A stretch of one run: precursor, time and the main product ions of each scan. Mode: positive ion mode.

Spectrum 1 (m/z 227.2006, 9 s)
Product m/z | RelativeIntensity
100.112 | 3
111.855 | 1
185.803 | 1
186.120 | 1
199.113 | 1
209.164 | 7
227.201 | 100

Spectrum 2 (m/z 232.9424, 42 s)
Product m/z | RelativeIntensity
147.013 | 4
150.889 | 12
159.013 | 6
173.029 | 8
209.925 | 32
219.034 | 6
227.936 | 100
232.941 | 4

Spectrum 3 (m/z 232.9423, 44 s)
Product m/z | RelativeIntensity
147.013 | 21
150.888 | 13
155.018 | 14
159.013 | 24
173.029 | 36
177.024 | 13
191.039 | 17
209.925 | 30
219.034 | 25
227.936 | 100

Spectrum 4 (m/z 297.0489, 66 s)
Product m/z | RelativeIntensity
191.076 | 5
217.091 | 100
235.102 | 14
297.048 | 71

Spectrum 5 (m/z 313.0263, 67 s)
Product m/z | RelativeIntensity
163.027 | 2
207.053 | 9
231.053 | 3
233.069 | 56
251.079 | 56
274.096 | 2
295.093 | 2
295.122 | 2
313.025 | 100

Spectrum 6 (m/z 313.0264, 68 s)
Product m/z | RelativeIntensity
207.053 | 9
231.052 | 3
233.069 | 58
251.079 | 57
295.094 | 5
295.128 | 5
313.025 | 100

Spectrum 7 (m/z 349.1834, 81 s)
Product m/z | RelativeIntensity
191.105 | 1
287.102 | 1
303.097 | 2
303.132 | 1
305.147 | 1
321.106 | 1
331.089 | 3
331.127 | 3
332.114 | 1
349.179 | 100

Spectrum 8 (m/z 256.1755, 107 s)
Product m/z | RelativeIntensity
182.116 | 9
196.097 | 7
196.131 | 12
210.076 | 10
220.023 | 16
228.102 | 7
238.034 | 100
238.067 | 14
238.108 | 14
238.144 | 11

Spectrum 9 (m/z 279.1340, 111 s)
Product m/z | RelativeIntensity
116.070 | 11
120.080 | 2
132.064 | 3
136.075 | 11
233.129 | 2
247.107 | 2
261.086 | 5
261.122 | 11
262.105 | 2
279.135 | 100

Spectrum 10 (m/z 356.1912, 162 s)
Product m/z | RelativeIntensity
86.997 | 53
98.098 | 62
216.795 | 57
303.968 | 61
305.145 | 100
330.975 | 52
350.062 | 59

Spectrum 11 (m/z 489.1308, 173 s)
Product m/z | RelativeIntensity
277.095 | 2
365.147 | 2
409.173 | 35
410.176 | 5
489.130 | 100

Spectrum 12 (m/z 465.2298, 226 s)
Product m/z | RelativeIntensity
101.058 | 1
340.207 | 1
373.135 | 1
377.172 | 1
391.141 | 1
405.164 | 1
433.157 | 2
447.125 | 1
447.171 | 2
465.233 | 100

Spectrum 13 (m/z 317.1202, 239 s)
Product m/z | RelativeIntensity
158.117 | 1
317.120 | 100

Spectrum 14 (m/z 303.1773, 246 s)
Product m/z | RelativeIntensity
215.106 | 1
229.120 | 1
242.174 | 2
243.102 | 2
257.119 | 2
257.148 | 2
271.104 | 2
285.120 | 3
285.150 | 1
303.176 | 100

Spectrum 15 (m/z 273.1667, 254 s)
Product m/z | RelativeIntensity
273.131 | 25
273.166 | 100

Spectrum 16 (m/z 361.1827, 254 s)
Product m/z | RelativeIntensity
361.146 | 100
361.180 | 12

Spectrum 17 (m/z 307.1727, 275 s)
Product m/z | RelativeIntensity
185.136 | 100
186.139 | 8
307.173 | 88

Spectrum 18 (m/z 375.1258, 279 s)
Product m/z | RelativeIntensity
375.125 | 100
375.161 | 21
375.196 | 3

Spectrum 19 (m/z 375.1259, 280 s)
Product m/z | RelativeIntensity
303.177 | 2
375.126 | 100

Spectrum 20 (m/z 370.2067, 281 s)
Product m/z | RelativeIntensity
359.998 | 100

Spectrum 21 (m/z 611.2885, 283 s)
Product m/z | RelativeIntensity
116.927 | 1
184.072 | 1
313.921 | 1
341.915 | 1
348.720 | 1
358.348 | 1
553.281 | 7
554.279 | 2
611.280 | 100

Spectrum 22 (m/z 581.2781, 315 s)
Product m/z | RelativeIntensity
149.096 | 1
184.074 | 1
581.272 | 100

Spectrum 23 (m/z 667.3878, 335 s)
Product m/z | RelativeIntensity
434.239 | 1
667.385 | 100

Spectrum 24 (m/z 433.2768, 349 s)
Product m/z | RelativeIntensity
433.237 | 21
433.280 | 100

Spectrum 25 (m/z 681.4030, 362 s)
Product m/z | RelativeIntensity
681.400 | 100
681.499 | 3

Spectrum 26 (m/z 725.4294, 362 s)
Product m/z | RelativeIntensity
708.703 | 1
725.426 | 100

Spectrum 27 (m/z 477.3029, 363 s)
Product m/z | RelativeIntensity
476.291 | 4
477.256 | 18
477.308 | 100

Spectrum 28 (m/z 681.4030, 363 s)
Product m/z | RelativeIntensity
681.400 | 100

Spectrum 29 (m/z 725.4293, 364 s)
Product m/z | RelativeIntensity
433.235 | 1
491.278 | 1
725.426 | 100

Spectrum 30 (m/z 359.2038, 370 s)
Product m/z | RelativeIntensity
359.167 | 16
359.202 | 100

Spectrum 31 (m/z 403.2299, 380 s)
Product m/z | RelativeIntensity
403.191 | 28
403.229 | 100

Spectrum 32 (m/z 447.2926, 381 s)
Product m/z | RelativeIntensity
447.203 | 13
447.294 | 100

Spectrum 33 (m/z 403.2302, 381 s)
Product m/z | RelativeIntensity
403.189 | 28
403.226 | 100

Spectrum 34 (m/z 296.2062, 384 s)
Product m/z | RelativeIntensity
117.054 | 100

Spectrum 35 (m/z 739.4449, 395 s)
Product m/z | RelativeIntensity
184.072 | 1
478.103 | 1
739.442 | 100

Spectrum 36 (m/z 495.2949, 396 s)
Product m/z | RelativeIntensity
126.091 | 4
189.122 | 6
257.185 | 5
395.238 | 3
463.267 | 4
479.992 | 4
495.296 | 100

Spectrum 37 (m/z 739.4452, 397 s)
Product m/z | RelativeIntensity
83.938 | 1
88.912 | 1
161.095 | 1
184.072 | 1
573.168 | 1
739.442 | 100

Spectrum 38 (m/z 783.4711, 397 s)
Product m/z | RelativeIntensity
68.022 | 1
129.967 | 1
184.073 | 1
427.142 | 1
429.650 | 1
433.234 | 1
491.279 | 1
549.972 | 1
561.735 | 1
783.468 | 100

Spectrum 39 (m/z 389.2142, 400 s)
Product m/z | RelativeIntensity
255.112 | 5
283.107 | 4
284.110 | 2
287.138 | 11
288.141 | 2
315.133 | 3
329.147 | 3
357.141 | 1
361.175 | 3
389.210 | 100

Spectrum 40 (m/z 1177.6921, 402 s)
Product m/z | RelativeIntensity
551.301 | 40
552.302 | 19
591.330 | 20
592.336 | 18
609.341 | 34
610.345 | 23
649.365 | 18
650.367 | 12
667.376 | 20
1177.687 | 100

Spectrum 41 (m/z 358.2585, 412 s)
Product m/z | RelativeIntensity
60.081 | 7
81.069 | 40
85.028 | 12
95.085 | 34
137.132 | 97
144.101 | 10
145.049 | 11
155.142 | 100
281.174 | 5
299.184 | 27

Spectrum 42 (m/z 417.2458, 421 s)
Product m/z | RelativeIntensity
417.209 | 17
417.247 | 100

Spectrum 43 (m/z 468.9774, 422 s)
Product m/z | RelativeIntensity
169.013 | 5
174.067 | 12
175.075 | 5
186.015 | 2
300.971 | 1
324.062 | 1
326.950 | 1
327.048 | 1
342.072 | 1
468.976 | 100

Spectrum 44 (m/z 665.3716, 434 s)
Product m/z | RelativeIntensity
665.368 | 100

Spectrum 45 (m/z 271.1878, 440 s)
Product m/z | RelativeIntensity
161.096 | 2
189.090 | 2
211.075 | 3
211.111 | 3
211.147 | 2
225.127 | 2
243.135 | 2
253.121 | 2
253.158 | 2
271.189 | 100

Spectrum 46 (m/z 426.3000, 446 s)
Product m/z | RelativeIntensity
90.054 | 16
99.043 | 32
172.096 | 7
213.163 | 5
227.180 | 5
295.239 | 6
309.257 | 5
319.241 | 20
337.251 | 57
426.302 | 100

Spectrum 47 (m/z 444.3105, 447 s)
Product m/z | RelativeIntensity
225.147 | 5
250.178 | 10
370.199 | 5
384.183 | 4
398.234 | 4
412.207 | 10
426.301 | 4
431.995 | 8
433.003 | 5
444.317 | 100

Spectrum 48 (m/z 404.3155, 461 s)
Product m/z | RelativeIntensity
404.050 | 13
404.109 | 15
404.211 | 8
404.273 | 28
404.314 | 100

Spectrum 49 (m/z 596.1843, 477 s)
Product m/z | RelativeIntensity
66.950 | 88
78.000 | 85
78.004 | 88
133.948 | 90
145.934 | 86
170.877 | 96
244.917 | 94
356.397 | 89
447.358 | 92
452.692 | 100

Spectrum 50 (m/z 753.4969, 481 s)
Product m/z | RelativeIntensity
753.494 | 100
753.614 | 3
753.663 | 3

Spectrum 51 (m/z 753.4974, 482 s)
Product m/z | RelativeIntensity
753.494 | 100

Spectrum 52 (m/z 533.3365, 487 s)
Product m/z | RelativeIntensity
86.929 | 35
198.223 | 33
210.966 | 36
258.809 | 38
288.941 | 35
288.978 | 36
325.899 | 34
440.305 | 39
461.264 | 41
527.991 | 100

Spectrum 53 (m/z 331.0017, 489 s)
Product m/z | RelativeIntensity
98.984 | 100
116.994 | 7
174.992 | 9
176.988 | 17

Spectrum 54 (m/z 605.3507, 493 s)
Product m/z | RelativeIntensity
605.348 | 100

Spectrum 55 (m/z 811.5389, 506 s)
Product m/z | RelativeIntensity
811.535 | 100

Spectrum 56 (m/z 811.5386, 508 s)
Product m/z | RelativeIntensity
811.535 | 100
811.723 | 3

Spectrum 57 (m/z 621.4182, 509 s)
Product m/z | RelativeIntensity
620.405 | 21
621.417 | 100

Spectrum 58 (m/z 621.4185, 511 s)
Product m/z | RelativeIntensity
184.072 | 1
621.416 | 100

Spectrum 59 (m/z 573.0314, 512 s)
Product m/z | RelativeIntensity
124.999 | 77
143.010 | 7
152.143 | 5
169.026 | 100
201.112 | 6
245.034 | 11
247.029 | 4
267.002 | 31
343.011 | 13
555.347 | 4

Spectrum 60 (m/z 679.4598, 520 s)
Product m/z | RelativeIntensity
679.458 | 100

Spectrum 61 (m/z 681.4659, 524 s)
Product m/z | RelativeIntensity
680.461 | 54
681.464 | 100

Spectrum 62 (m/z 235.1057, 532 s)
Product m/z | RelativeIntensity
111.053 | 22
151.038 | 55
152.042 | 3
235.105 | 100

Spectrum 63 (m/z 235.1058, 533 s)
Product m/z | RelativeIntensity
111.053 | 19
151.038 | 48
235.105 | 100

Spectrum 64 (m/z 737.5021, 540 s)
Product m/z | RelativeIntensity
737.499 | 100

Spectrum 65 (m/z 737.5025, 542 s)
Product m/z | RelativeIntensity
737.500 | 100

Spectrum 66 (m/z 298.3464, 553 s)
Product m/z | RelativeIntensity
298.077 | 30
298.128 | 2
298.278 | 5
298.346 | 100

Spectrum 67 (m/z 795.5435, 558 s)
Product m/z | RelativeIntensity
795.541 | 100
795.723 | 3

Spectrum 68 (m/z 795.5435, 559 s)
Product m/z | RelativeIntensity
795.541 | 100
795.723 | 3

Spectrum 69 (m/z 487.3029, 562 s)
Product m/z | RelativeIntensity
479.996 | 43
487.308 | 100

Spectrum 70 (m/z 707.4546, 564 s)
Product m/z | RelativeIntensity
707.453 | 100

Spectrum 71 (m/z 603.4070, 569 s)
Product m/z | RelativeIntensity
603.405 | 100

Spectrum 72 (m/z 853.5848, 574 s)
Product m/z | RelativeIntensity
853.582 | 100
853.720 | 4
853.786 | 4

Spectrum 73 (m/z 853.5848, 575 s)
Product m/z | RelativeIntensity
853.582 | 100
853.721 | 4
853.786 | 3

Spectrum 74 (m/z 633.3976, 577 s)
Product m/z | RelativeIntensity
89.059 | 56
124.999 | 100
169.026 | 67
257.078 | 28

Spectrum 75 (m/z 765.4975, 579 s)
Product m/z | RelativeIntensity
765.493 | 100
765.611 | 3
765.667 | 3

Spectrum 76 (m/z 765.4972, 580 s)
Product m/z | RelativeIntensity
124.999 | 1
765.493 | 100

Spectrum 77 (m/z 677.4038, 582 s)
Product m/z | RelativeIntensity
124.999 | 1
677.405 | 100

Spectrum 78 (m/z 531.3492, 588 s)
Product m/z | RelativeIntensity
124.999 | 1
169.025 | 1
531.344 | 100

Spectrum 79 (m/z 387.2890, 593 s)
Product m/z | RelativeIntensity
159.116 | 9
213.163 | 13
227.178 | 8
261.184 | 12
275.200 | 14
319.241 | 13
337.251 | 64
355.262 | 66
369.277 | 100
387.290 | 64

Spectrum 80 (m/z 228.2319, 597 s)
Product m/z | RelativeIntensity
226.078 | 1
228.231 | 100

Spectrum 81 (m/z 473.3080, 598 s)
Product m/z | RelativeIntensity
473.309 | 100
473.342 | 96

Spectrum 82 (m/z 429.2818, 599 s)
Product m/z | RelativeIntensity
429.269 | 94
429.328 | 100

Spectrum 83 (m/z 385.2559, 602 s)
Product m/z | RelativeIntensity
134.081 | 1
353.250 | 1
368.388 | 1
385.255 | 100

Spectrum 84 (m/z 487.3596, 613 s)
Product m/z | RelativeIntensity
487.322 | 84
487.351 | 100
487.446 | 4

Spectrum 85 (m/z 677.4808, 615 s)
Product m/z | RelativeIntensity
677.478 | 100

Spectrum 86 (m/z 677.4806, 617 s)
Product m/z | RelativeIntensity
677.478 | 100
677.622 | 3

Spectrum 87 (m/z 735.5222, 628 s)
Product m/z | RelativeIntensity
735.519 | 100

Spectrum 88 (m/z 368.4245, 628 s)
Product m/z | RelativeIntensity
368.424 | 100

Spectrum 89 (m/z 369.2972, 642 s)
Product m/z | RelativeIntensity
368.109 | 2
368.424 | 100
369.113 | 3
369.297 | 92
369.427 | 28

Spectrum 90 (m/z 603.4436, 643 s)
Product m/z | RelativeIntensity
603.443 | 100

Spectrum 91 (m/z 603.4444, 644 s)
Product m/z | RelativeIntensity
603.443 | 100

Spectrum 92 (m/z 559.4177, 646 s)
Product m/z | RelativeIntensity
559.417 | 100

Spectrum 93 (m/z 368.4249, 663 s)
Product m/z | RelativeIntensity
367.099 | 5
368.108 | 100
368.424 | 30

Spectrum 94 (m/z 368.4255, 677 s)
Product m/z | RelativeIntensity
367.101 | 2
368.109 | 35
368.424 | 100

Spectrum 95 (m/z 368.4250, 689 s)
Product m/z | RelativeIntensity
368.424 | 100

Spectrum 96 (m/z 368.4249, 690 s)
Product m/z | RelativeIntensity
368.424 | 100

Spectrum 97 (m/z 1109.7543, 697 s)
Product m/z | RelativeIntensity
133.941 | 4
150.963 | 4
227.201 | 8
233.054 | 4
385.177 | 57
670.486 | 5
747.356 | 7
989.659 | 4
1053.665 | 4
1109.747 | 100

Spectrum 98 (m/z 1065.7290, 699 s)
Product m/z | RelativeIntensity
228.204 | 3
283.262 | 6
307.263 | 2
618.740 | 2
704.099 | 2
706.326 | 2
837.342 | 2
902.070 | 2
981.164 | 2
1065.721 | 100

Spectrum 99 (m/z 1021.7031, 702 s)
Product m/z | RelativeIntensity
148.050 | 5
162.078 | 5
283.263 | 21
284.265 | 11
302.727 | 5
307.264 | 6
480.821 | 5
677.476 | 5
865.286 | 5
1021.697 | 100

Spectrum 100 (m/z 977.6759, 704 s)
Product m/z | RelativeIntensity
283.262 | 1
284.266 | 1
307.263 | 1
308.263 | 1
310.950 | 1
350.179 | 1
549.080 | 1
611.458 | 1
939.682 | 1
977.670 | 100

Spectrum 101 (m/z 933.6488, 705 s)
Product m/z | RelativeIntensity
659.361 | 2
681.335 | 1
933.646 | 100

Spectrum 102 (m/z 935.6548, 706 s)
Product m/z | RelativeIntensity
120.875 | 1
121.014 | 1
124.920 | 1
143.857 | 1
152.849 | 1
161.974 | 2
300.111 | 1
708.853 | 1
896.733 | 1
935.651 | 100

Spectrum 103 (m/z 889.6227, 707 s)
Product m/z | RelativeIntensity
889.619 | 100
889.769 | 3
889.836 | 4

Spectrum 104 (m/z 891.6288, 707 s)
Product m/z | RelativeIntensity
889.619 | 5
891.624 | 100

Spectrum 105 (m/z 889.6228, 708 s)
Product m/z | RelativeIntensity
78.087 | 1
157.155 | 1
197.838 | 1
375.650 | 1
496.278 | 1
506.849 | 1
529.272 | 2
610.402 | 1
889.618 | 100

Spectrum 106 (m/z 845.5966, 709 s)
Product m/z | RelativeIntensity
845.592 | 100

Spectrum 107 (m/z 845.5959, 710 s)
Product m/z | RelativeIntensity
845.592 | 100
845.793 | 3

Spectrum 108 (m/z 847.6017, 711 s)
Product m/z | RelativeIntensity
78.076 | 2
156.858 | 2
186.071 | 3
204.136 | 2
299.149 | 2
341.961 | 2
485.250 | 5
519.289 | 2
726.863 | 2
847.600 | 100

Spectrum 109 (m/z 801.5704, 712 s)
Product m/z | RelativeIntensity
801.567 | 100

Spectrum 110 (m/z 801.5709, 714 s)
Product m/z | RelativeIntensity
73.989 | 1
104.106 | 3
132.101 | 1
284.234 | 1
801.567 | 100

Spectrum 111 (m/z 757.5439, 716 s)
Product m/z | RelativeIntensity
557.369 | 1
757.540 | 100

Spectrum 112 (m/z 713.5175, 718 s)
Product m/z | RelativeIntensity
713.515 | 100
713.621 | 3
713.670 | 3

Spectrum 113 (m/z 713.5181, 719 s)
Product m/z | RelativeIntensity
713.515 | 100

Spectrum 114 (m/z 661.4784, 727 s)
Product m/z | RelativeIntensity
279.060 | 5
399.307 | 23
435.281 | 27
479.273 | 100
661.474 | 66

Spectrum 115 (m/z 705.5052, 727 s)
Product m/z | RelativeIntensity
323.086 | 24
443.333 | 42
523.299 | 100

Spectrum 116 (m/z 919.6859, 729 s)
Product m/z | RelativeIntensity
96.118 | 1
120.138 | 1
131.122 | 1
168.958 | 1
238.277 | 1
291.717 | 1
433.056 | 1
721.948 | 1
746.491 | 1
919.682 | 100

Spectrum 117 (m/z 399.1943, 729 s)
Product m/z | RelativeIntensity
187.151 | 1
199.074 | 2
270.133 | 1
359.224 | 1
381.316 | 1
399.194 | 100

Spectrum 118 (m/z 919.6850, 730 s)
Product m/z | RelativeIntensity
158.080 | 4
170.841 | 1
228.138 | 1
266.098 | 1
315.862 | 1
342.007 | 1
352.675 | 1
583.248 | 1
592.325 | 6
919.681 | 100

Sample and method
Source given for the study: environmental samples
MS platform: LTQ Orbitrap Elite
Sample: setting: surf zone; method: LC-MS/MS positive mode, LTQ Orbitrap Elite; extract: PPL solid-phase extraction; material: seawater or river water; latitude and longitude as deposited: 32.54 N, 117.13 W; site: Border Field
Project: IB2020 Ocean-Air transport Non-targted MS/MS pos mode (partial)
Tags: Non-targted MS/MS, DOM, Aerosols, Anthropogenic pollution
